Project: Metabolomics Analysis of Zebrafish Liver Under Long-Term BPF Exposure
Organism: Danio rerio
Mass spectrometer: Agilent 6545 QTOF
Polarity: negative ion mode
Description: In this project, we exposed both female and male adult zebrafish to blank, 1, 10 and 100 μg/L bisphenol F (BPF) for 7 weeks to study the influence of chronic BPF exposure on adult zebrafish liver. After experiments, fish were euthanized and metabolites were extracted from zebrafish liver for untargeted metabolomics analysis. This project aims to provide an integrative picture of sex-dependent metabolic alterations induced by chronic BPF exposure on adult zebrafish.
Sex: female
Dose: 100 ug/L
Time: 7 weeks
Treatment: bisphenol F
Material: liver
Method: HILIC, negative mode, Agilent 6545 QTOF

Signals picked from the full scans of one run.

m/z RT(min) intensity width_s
87.0 6.93 3.0e2 7
143.1 6.98 3.5e2 13
160.1 6.99 3.3e2 8
152.0 6.99 3.3e2 6
427.1 7.01 3.9e2 5
731.3 7.01 3.3e2 4
293.2 7.11 2.9e2 6
327.0 7.14 3.8e2 4
157.1 7.19 3.2e2 16
169.0 7.28 3.6e2 8
560.9 7.41 3.4e2 57
549.2 7.41 3.0e2 15
179.1 7.41 2.7e2 7
383.1 7.43 2.7e2 4
143.1 7.44 3.0e2 23
327.0 7.51 3.4e2 5
221.0 7.56 3.0e2 5
175.0 7.58 3.3e2 13
81.0 7.59 4.0e2 16
143.1 7.76 2.5e2 9
445.1 7.77 3.8e2 4
147.0 7.77 3.2e2 7
77.0 7.89 2.9e2 13
81.0 7.97 3.8e2 17
143.1 8.02 3.3e2 18
143.9 8.16 2.9e2 8
129.0 8.19 3.3e2 6
85.0 8.21 2.7e2 9
216.9 8.24 2.6e2 6
372.0 8.32 3.8e2 5
163.0 8.39 3.5e2 11
157.1 8.50 2.7e2 16
166.1 8.52 3.1e2 20
175.0 8.62 3.3e2 21
293.2 8.64 3.1e2 19
143.1 8.70 3.2e2 9
188.9 8.80 3.3e2 8
276.9 9.03 3.9e2 6
123.9 9.03 2.9e2 17
320.8 9.05 3.5e2 5
